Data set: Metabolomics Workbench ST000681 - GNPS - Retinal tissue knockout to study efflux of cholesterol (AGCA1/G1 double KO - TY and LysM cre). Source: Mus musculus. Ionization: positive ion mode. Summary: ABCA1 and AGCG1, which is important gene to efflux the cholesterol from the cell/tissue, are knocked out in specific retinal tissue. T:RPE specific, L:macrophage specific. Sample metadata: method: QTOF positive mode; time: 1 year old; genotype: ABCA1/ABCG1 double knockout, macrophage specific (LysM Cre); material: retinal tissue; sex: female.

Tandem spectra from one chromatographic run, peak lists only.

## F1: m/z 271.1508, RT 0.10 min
- 59.063: 11
- 84.962: 3
- 95.084: 3
- 116.065: 6
- 128.069: 6
- 128.952: 4
- 141.061: 7
- 149.021: 77
- 153.096: 6
- 158.023: 8
- 160.087: 4
- 171.111: 4
- 172.060: 4
- 175.141: 5
- 187.144: 4
- 191.070: 3
- 204.941: 4
- 214.102: 18
- 214.120: 5
- 231.134: 5
- 231.191: 18
- 271.152: 100

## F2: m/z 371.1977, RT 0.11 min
- 59.063: 100
- 128.952: 2
- 129.053: 4
- 147.078: 2
- 149.020: 7
- 149.028: 7
- 161.102: 3
- 187.142: 7
- 197.093: 3
- 205.016: 2
- 228.980: 2
- 231.079: 2
- 231.126: 4
- 231.180: 5
- 254.143: 5
- 268.987: 4
- 271.085: 5
- 271.111: 15
- 271.152: 78
- 271.213: 12
- 371.200: 15

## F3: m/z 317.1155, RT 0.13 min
- 149.021: 100
- 191.070: 3
- 205.084: 13
- 219.055: 5
- 279.087: 2
- 279.160: 6
- 300.254: 2
- 309.129: 3
- 309.175: 2
- 313.145: 11
- 317.119: 6

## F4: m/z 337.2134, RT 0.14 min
- 59.062: 100
- 149.023: 15
- 205.084: 4
- 317.152: 2
- 335.124: 18
- 337.212: 7

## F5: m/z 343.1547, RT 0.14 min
- 59.063: 8
- 149.023: 55
- 163.077: 24
- 205.085: 26
- 274.975: 30
- 275.146: 7
- 279.095: 14
- 279.164: 9
- 292.983: 9
- 302.140: 18
- 313.137: 16
- 313.209: 6
- 317.106: 6
- 317.152: 6
- 317.181: 16
- 335.125: 100
- 335.148: 6
- 335.227: 12
- 337.134: 16
- 337.200: 40
- 337.227: 31
- 337.272: 8

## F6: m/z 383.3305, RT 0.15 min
- 135.115: 3
- 149.024: 3
- 279.082: 4
- 279.094: 10
- 301.143: 29
- 302.148: 8
- 309.225: 8
- 313.149: 4
- 313.246: 3
- 335.125: 15
- 337.216: 27
- 343.153: 3
- 354.199: 3
- 354.234: 2
- 354.260: 2
- 354.285: 5
- 354.313: 3
- 366.138: 3
- 366.232: 3
- 366.264: 33
- 366.379: 2
- 383.331: 100

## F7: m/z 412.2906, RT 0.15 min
- 59.052: 10
- 149.023: 100
- 167.032: 15
- 175.131: 9
- 233.179: 7
- 279.158: 14
- 301.136: 10
- 302.140: 7
- 335.127: 14
- 337.229: 5
- 343.173: 7
- 354.269: 7
- 366.231: 5
- 366.253: 8
- 367.266: 36
- 383.329: 77
- 384.229: 7
- 384.294: 7
- 384.331: 36
- 391.290: 22
- 395.270: 8
- 412.292: 24

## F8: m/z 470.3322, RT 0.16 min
- 59.051: 7
- 87.044: 7
- 149.022: 62
- 167.034: 15
- 175.131: 26
- 203.126: 8
- 279.095: 7
- 301.141: 13
- 335.133: 6
- 337.212: 7
- 337.223: 8
- 354.250: 8
- 366.240: 7
- 366.275: 12
- 367.267: 48
- 383.329: 100
- 384.289: 16
- 384.335: 43
- 391.284: 14
- 395.266: 34
- 412.284: 44
- 470.325: 23

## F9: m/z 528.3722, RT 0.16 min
- 149.024: 34
- 167.029: 12
- 175.132: 25
- 203.127: 14
- 233.177: 12
- 250.170: 13
- 279.094: 9
- 279.157: 20
- 301.133: 27
- 302.147: 18
- 366.221: 12
- 366.259: 29
- 367.264: 34
- 367.279: 26
- 383.333: 100
- 384.302: 13
- 384.328: 61
- 391.276: 21
- 395.264: 37
- 412.289: 46
- 453.315: 22
- 470.336: 36

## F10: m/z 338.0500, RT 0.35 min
- 71.041: 6
- 112.895: 8
- 114.891: 8
- 132.077: 71
- 136.062: 22
- 170.863: 6
- 172.853: 11
- 174.847: 8
- 176.844: 8
- 177.041: 41
- 179.038: 39
- 201.931: 100
- 203.932: 67
- 205.928: 9
- 223.861: 5
- 301.168: 6
- 321.211: 9
- 335.825: 17
- 336.074: 5
- 336.124: 24
- 336.190: 7
- 336.226: 9

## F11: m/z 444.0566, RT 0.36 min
- 112.898: 10
- 114.889: 8
- 132.073: 13
- 136.062: 9
- 174.844: 8
- 185.962: 8
- 201.932: 100
- 203.931: 60
- 205.933: 9
- 227.851: 10
- 229.846: 8
- 262.756: 7
- 264.747: 12
- 301.869: 17
- 321.187: 8
- 335.815: 11
- 336.695: 8
- 337.819: 21
- 338.104: 21
- 338.167: 12
- 338.219: 17
- 338.247: 7

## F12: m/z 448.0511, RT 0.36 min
- 112.896: 79
- 114.893: 44
- 136.059: 12
- 201.934: 100
- 203.929: 56
- 227.847: 12
- 244.779: 22
- 246.775: 12
- 246.792: 16
- 260.767: 30
- 262.760: 41
- 268.098: 18
- 301.870: 25
- 318.726: 12
- 320.720: 42
- 336.692: 18
- 337.819: 38
- 338.107: 44
- 338.153: 15
- 338.222: 12
- 392.659: 18
- 444.185: 14

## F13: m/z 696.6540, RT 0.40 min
- 136.940: 33
- 218.943: 37
- 234.919: 45
- 268.830: 36
- 284.803: 34
- 292.877: 83
- 300.946: 45
- 308.850: 68
- 310.849: 21
- 316.920: 55
- 318.916: 21
- 332.894: 22
- 464.783: 92
- 464.957: 22
- 480.926: 41
- 482.756: 27
- 562.764: 100
- 562.928: 35
- 580.732: 34
- 660.745: 67
- 660.911: 42
- 696.656: 37

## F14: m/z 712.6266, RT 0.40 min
- 136.939: 33
- 234.916: 52
- 236.916: 42
- 268.831: 49
- 292.876: 100
- 294.873: 45
- 308.847: 43
- 316.921: 55
- 318.920: 40
- 332.894: 39
- 334.893: 37
- 464.784: 74
- 516.668: 48
- 516.864: 36
- 562.763: 96
- 580.734: 42
- 614.651: 40
- 660.741: 45
- 660.910: 34
- 696.651: 57
- 696.847: 38
- 712.631: 46

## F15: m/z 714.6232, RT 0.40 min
- 136.942: 43
- 234.916: 91
- 236.915: 48
- 268.830: 49
- 270.827: 42
- 286.802: 40
- 292.875: 100
- 294.873: 83
- 308.848: 60
- 316.920: 69
- 318.917: 47
- 332.894: 68
- 334.893: 54
- 360.734: 38
- 464.785: 49
- 514.872: 52
- 516.668: 78
- 562.757: 49
- 614.843: 54
- 712.614: 48
- 712.795: 72
- 714.622: 71

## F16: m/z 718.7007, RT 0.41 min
- 136.939: 28
- 234.916: 56
- 268.830: 35
- 270.830: 28
- 284.804: 28
- 292.875: 100
- 294.869: 51
- 308.854: 37
- 316.920: 48
- 332.893: 29
- 464.786: 34
- 516.676: 24
- 518.678: 28
- 522.741: 35
- 538.727: 22
- 562.760: 37
- 614.845: 26
- 616.647: 24
- 620.717: 22
- 712.810: 23
- 714.609: 26
- 718.698: 64

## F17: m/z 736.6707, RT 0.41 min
- 234.916: 41
- 268.830: 26
- 270.827: 27
- 286.802: 21
- 292.876: 100
- 294.874: 68
- 308.854: 31
- 310.849: 23
- 316.919: 28
- 332.895: 31
- 442.739: 35
- 466.781: 39
- 522.740: 24
- 524.737: 27
- 540.714: 62
- 556.693: 22
- 562.764: 22
- 564.768: 25
- 622.710: 25
- 638.701: 24
- 720.700: 71
- 736.677: 37

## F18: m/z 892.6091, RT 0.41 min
- 234.919: 41
- 270.830: 31
- 286.804: 31
- 292.875: 100
- 294.873: 79
- 308.850: 55
- 310.843: 42
- 316.922: 31
- 332.894: 51
- 442.743: 53
- 458.875: 29
- 466.787: 43
- 540.714: 76
- 556.689: 39
- 556.855: 35
- 614.839: 27
- 622.717: 30
- 638.695: 37
- 736.674: 39
- 736.825: 38
- 736.870: 49
- 794.642: 33

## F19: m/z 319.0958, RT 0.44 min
- 94.930: 1
- 122.925: 1
- 136.940: 19
- 138.938: 29
- 218.944: 26
- 220.901: 1
- 220.941: 12
- 234.916: 9
- 236.916: 7
- 274.912: 1
- 294.877: 1
- 295.016: 4
- 295.097: 1
- 316.920: 15
- 317.117: 33
- 319.095: 100

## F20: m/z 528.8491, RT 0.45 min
- 136.940: 16
- 218.944: 7
- 234.917: 19
- 300.947: 6
- 316.920: 8
- 327.150: 4
- 332.893: 20
- 341.165: 2
- 429.218: 100
- 430.874: 3
- 480.927: 6
- 528.852: 6

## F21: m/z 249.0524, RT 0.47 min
- 85.067: 2
- 119.094: 4
- 133.064: 16
- 135.077: 14
- 136.940: 100
- 137.046: 3
- 137.094: 5
- 150.953: 3
- 166.948: 12
- 196.138: 2
- 200.097: 5
- 249.056: 32

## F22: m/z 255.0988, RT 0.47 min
- 57.079: 12
- 111.049: 12
- 121.093: 9
- 123.078: 17
- 135.119: 21
- 136.940: 100
- 137.099: 9
- 150.976: 12
- 160.118: 10
- 166.948: 41
- 171.080: 10
- 172.899: 10
- 173.077: 10
- 186.154: 11
- 199.103: 22
- 237.147: 9
- 249.025: 42
- 249.053: 87
- 249.093: 52
- 249.118: 11
- 249.138: 45
- 249.187: 25

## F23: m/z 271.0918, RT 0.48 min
- 112.897: 11
- 114.898: 10
- 147.117: 12
- 166.952: 13
- 197.116: 10
- 199.094: 9
- 212.840: 15
- 237.142: 20
- 238.160: 9
- 249.058: 13
- 249.096: 18
- 249.186: 11
- 255.063: 10
- 255.101: 47
- 255.129: 21
- 255.164: 15
- 267.101: 100
- 267.127: 51
- 267.157: 37
- 267.190: 9
- 267.207: 18
- 271.091: 57

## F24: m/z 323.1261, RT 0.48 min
- 136.940: 3
- 157.049: 4
- 241.109: 4
- 249.090: 3
- 255.102: 7
- 267.099: 10
- 267.131: 2
- 267.152: 2
- 271.096: 6
- 271.144: 6
- 277.083: 100
- 323.127: 27

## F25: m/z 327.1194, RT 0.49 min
- 59.054: 3
- 174.992: 3
- 191.091: 2
- 241.073: 2
- 249.048: 3
- 253.079: 5
- 255.101: 5
- 255.130: 2
- 267.093: 10
- 267.143: 4
- 271.076: 3
- 271.099: 3
- 271.131: 5
- 271.150: 8
- 271.193: 3
- 277.083: 100
- 310.229: 3
- 323.092: 8
- 323.126: 38
- 323.159: 15
- 323.178: 8
- 327.120: 60

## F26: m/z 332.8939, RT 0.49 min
- 136.939: 100
- 176.877: 5
- 234.916: 53
- 251.051: 2
- 255.096: 3
- 267.095: 3
- 267.131: 3
- 271.103: 4
- 271.143: 3
- 277.083: 43
- 277.183: 2
- 323.127: 22
- 323.159: 7
- 323.176: 3
- 323.233: 3
- 327.073: 6
- 327.121: 35
- 327.149: 24
- 327.190: 4
- 327.233: 2
- 332.894: 11

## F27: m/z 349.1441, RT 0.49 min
- 136.941: 40
- 176.873: 7
- 234.917: 100
- 251.103: 8
- 267.094: 14
- 267.139: 6
- 271.151: 7
- 277.085: 53
- 277.116: 6
- 323.125: 27
- 323.157: 14
- 327.071: 7
- 327.120: 58
- 327.160: 12
- 327.173: 6
- 327.197: 8
- 332.901: 13
- 333.088: 8
- 333.114: 7
- 333.156: 29
- 333.182: 6
- 349.141: 42

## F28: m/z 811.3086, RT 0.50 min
- 425.136: 100
- 453.169: 31
- 811.312: 12

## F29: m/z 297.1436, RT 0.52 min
- 59.062: 7
- 133.065: 82
- 149.023: 100
- 150.028: 34
- 151.026: 14
- 202.975: 12
- 205.087: 10
- 206.085: 8
- 219.056: 6
- 249.181: 7
- 279.090: 14
- 279.126: 13
- 279.153: 19
- 279.229: 18
- 281.086: 7
- 281.115: 25
- 281.146: 56
- 285.037: 12
- 285.113: 46
- 285.156: 19
- 285.199: 7
- 285.220: 7

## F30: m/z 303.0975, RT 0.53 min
- 133.065: 39
- 136.941: 19
- 138.938: 31
- 149.023: 55
- 150.026: 31
- 202.971: 9
- 205.082: 11
- 279.087: 8
- 279.138: 8
- 279.161: 11
- 279.233: 8
- 280.161: 12
- 281.105: 16
- 281.147: 54
- 281.187: 9
- 285.110: 37
- 285.143: 13
- 285.206: 10
- 297.107: 19
- 297.146: 100
- 297.208: 10
- 303.099: 60

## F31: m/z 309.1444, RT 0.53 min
- 112.895: 13
- 133.068: 10
- 138.940: 14
- 149.021: 31
- 150.025: 17
- 205.088: 9
- 223.093: 8
- 267.188: 9
- 268.192: 10
- 279.152: 12
- 281.117: 30
- 281.142: 21
- 285.109: 51
- 285.147: 18
- 297.097: 9
- 297.119: 27
- 297.146: 70
- 297.211: 8
- 303.103: 72
- 303.123: 39
- 303.155: 21
- 309.144: 100

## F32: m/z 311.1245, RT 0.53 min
- 114.896: 7
- 127.081: 7
- 149.023: 13
- 205.087: 12
- 237.112: 13
- 281.110: 15
- 281.159: 14
- 285.110: 23
- 285.154: 8
- 286.200: 12
- 297.109: 20
- 297.147: 57
- 297.172: 9
- 297.207: 14
- 303.107: 94
- 303.195: 13
- 309.112: 25
- 309.144: 66
- 309.175: 12
- 309.192: 12
- 309.216: 9
- 311.128: 100

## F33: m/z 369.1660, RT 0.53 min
- 136.942: 23
- 209.121: 16
- 221.127: 14
- 237.104: 13
- 279.174: 12
- 281.135: 23
- 281.158: 17
- 297.119: 34
- 297.145: 36
- 297.203: 17
- 302.891: 15
- 303.107: 63
- 303.134: 18
- 309.105: 20
- 309.150: 97
- 309.176: 15
- 309.213: 20
- 311.083: 13
- 311.124: 91
- 311.159: 100
- 311.193: 29
- 369.167: 100

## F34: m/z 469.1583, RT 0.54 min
- 267.120: 10
- 369.178: 3
- 387.180: 86
- 404.212: 13
- 409.162: 100
- 409.262: 3
- 452.166: 4
- 469.162: 50

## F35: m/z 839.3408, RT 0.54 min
- 387.181: 3
- 409.164: 3
- 425.136: 34
- 453.167: 100
- 469.162: 3
- 839.340: 21

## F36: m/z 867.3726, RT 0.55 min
- 425.137: 3
- 451.730: 5
- 453.168: 100
- 454.060: 13
- 454.252: 5
- 454.396: 20
- 454.722: 37
- 454.883: 13
- 455.064: 9
- 867.372: 32

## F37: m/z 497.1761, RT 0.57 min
- 437.194: 21
- 473.264: 100
- 497.176: 13

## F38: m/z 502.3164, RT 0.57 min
- 88.113: 45
- 437.194: 4
- 473.264: 15
- 497.182: 5
- 502.316: 100

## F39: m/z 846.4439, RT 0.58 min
- 119.085: 13
- 135.080: 5
- 281.138: 15
- 295.117: 5
- 397.201: 5
- 413.895: 2
- 415.211: 100
- 432.237: 58
- 846.441: 42

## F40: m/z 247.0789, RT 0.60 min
- 55.055: 3
- 57.072: 6
- 65.039: 20
- 67.051: 7
- 79.052: 7
- 91.056: 57
- 95.046: 12
- 97.062: 15
- 104.989: 25
- 106.040: 4
- 107.080: 4
- 109.064: 13
- 112.891: 4
- 115.055: 19
- 119.063: 26
- 119.083: 18
- 123.084: 13
- 130.086: 18
- 133.066: 86
- 134.106: 14
- 135.079: 34
- 155.016: 100

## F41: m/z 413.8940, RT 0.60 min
- 119.085: 25
- 133.062: 14
- 133.106: 4
- 135.074: 5
- 136.933: 3
- 143.084: 5
- 145.103: 3
- 155.015: 6
- 156.091: 8
- 157.103: 3
- 171.119: 5
- 195.119: 3
- 199.110: 13
- 247.071: 8
- 247.090: 7
- 247.136: 4
- 247.166: 8
- 263.117: 3
- 380.309: 6
- 397.111: 3
- 397.202: 100
- 397.245: 10

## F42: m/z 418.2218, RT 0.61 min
- 118.076: 5
- 119.085: 100
- 120.089: 95
- 121.092: 40
- 122.094: 5
- 131.054: 4
- 133.065: 6
- 135.080: 13
- 135.112: 3
- 136.083: 3
- 137.083: 3
- 145.103: 3
- 199.112: 7
- 247.074: 8
- 263.122: 6
- 397.199: 53
- 397.254: 4
- 397.294: 3
- 400.224: 8
- 414.216: 3
- 414.237: 4
- 418.222: 55

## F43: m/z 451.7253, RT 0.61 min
- 133.064: 91
- 147.068: 2
- 151.074: 5
- 228.999: 6
- 279.120: 22
- 282.148: 2
- 283.139: 2
- 284.156: 5
- 297.133: 99
- 298.130: 2
- 397.190: 4
- 397.214: 6
- 413.186: 4
- 417.213: 2
- 418.221: 100
- 418.273: 3
- 431.204: 51
- 435.171: 19
- 435.245: 17
- 448.246: 11
- 448.266: 2
- 448.304: 2

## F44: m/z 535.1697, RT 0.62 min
- 297.133: 3
- 415.209: 4
- 418.224: 5
- 437.192: 4
- 443.203: 3
- 453.165: 100
- 460.268: 9
- 488.299: 12
- 516.330: 32
- 535.165: 9

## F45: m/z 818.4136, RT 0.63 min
- 119.085: 7
- 281.139: 3
- 387.183: 11
- 404.208: 6
- 415.210: 45
- 432.236: 34
- 453.167: 100
- 460.268: 3
- 488.297: 2
- 516.328: 6
- 551.142: 4
- 551.318: 8
- 818.409: 13

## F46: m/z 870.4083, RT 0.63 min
- 415.212: 8
- 432.240: 4
- 453.167: 27
- 454.170: 42
- 455.167: 100
- 456.169: 78
- 818.415: 2

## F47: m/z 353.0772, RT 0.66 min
- 149.059: 100
- 315.125: 23
- 332.150: 6
- 353.079: 69

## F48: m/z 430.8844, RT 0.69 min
- 119.086: 9
- 120.090: 3
- 129.056: 3
- 133.065: 100
- 134.068: 2
- 135.081: 4
- 151.074: 5
- 279.123: 10
- 280.126: 2
- 297.133: 44
- 413.190: 2
- 414.199: 7

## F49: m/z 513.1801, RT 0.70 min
- 99.093: 2
- 124.991: 2
- 133.065: 3
- 143.000: 1
- 185.012: 2
- 203.022: 2
- 251.060: 4
- 269.072: 1
- 277.076: 3
- 279.122: 2
- 297.133: 8
- 319.084: 2
- 337.097: 3
- 379.107: 7
- 431.214: 6
- 431.265: 4
- 437.197: 2
- 453.162: 18
- 455.165: 2
- 471.169: 14
- 489.184: 1
- 513.180: 100

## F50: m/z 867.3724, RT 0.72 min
- 451.731: 6
- 453.168: 100
- 454.060: 17
- 454.254: 7
- 454.396: 27
- 454.722: 46
- 454.883: 19
- 455.064: 11
- 867.373: 31

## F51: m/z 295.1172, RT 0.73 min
- 105.070: 3
- 129.060: 2
- 133.063: 100
- 135.079: 75
- 147.065: 14
- 149.022: 13
- 150.027: 18
- 151.026: 19
- 151.074: 3
- 161.130: 3
- 165.019: 4
- 203.103: 2
- 206.087: 4
- 207.089: 4
- 263.122: 4
- 277.110: 4
- 277.219: 5
- 281.138: 74
- 281.209: 2
- 281.216: 2
- 281.257: 16
- 295.113: 11

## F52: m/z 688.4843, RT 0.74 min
- 274.273: 56
- 437.193: 68
- 438.203: 2
- 456.169: 100
- 527.384: 3
- 544.407: 16
- 688.484: 5

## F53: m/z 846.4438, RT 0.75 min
- 119.085: 11
- 135.080: 5
- 281.138: 13
- 295.117: 3
- 397.200: 4
- 415.210: 100
- 432.237: 52
- 456.172: 3
- 846.442: 38

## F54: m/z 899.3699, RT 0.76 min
- 437.193: 100
- 453.166: 7
- 485.167: 13
- 851.397: 11
- 899.375: 4

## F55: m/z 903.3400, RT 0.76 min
- 437.192: 100
- 453.168: 33
- 471.165: 2
- 485.163: 68
- 489.134: 23
- 507.144: 3
- 851.402: 12
- 867.367: 14
- 899.362: 10
- 899.402: 7
- 903.338: 39

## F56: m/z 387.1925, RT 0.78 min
- 83.050: 2
- 175.015: 31
- 227.046: 3
- 231.078: 5
- 242.247: 10
- 275.066: 9
- 290.269: 34
- 313.119: 4
- 314.122: 13
- 331.130: 88
- 370.184: 20
- 387.194: 100

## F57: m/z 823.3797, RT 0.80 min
- 409.174: 21
- 437.194: 100
- 453.165: 7
- 454.170: 4
- 455.168: 8
- 473.265: 21
- 500.379: 4
- 823.381: 49

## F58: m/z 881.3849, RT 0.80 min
- 409.174: 16
- 437.193: 80
- 453.167: 23
- 454.170: 3
- 455.169: 5
- 467.183: 100
- 473.265: 4
- 823.379: 45
- 881.384: 18

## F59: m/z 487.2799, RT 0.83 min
- 59.063: 5
- 453.169: 100
- 467.183: 44
- 487.282: 13

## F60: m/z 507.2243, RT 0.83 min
- 451.164: 3
- 453.167: 100
- 467.186: 45
- 487.280: 16
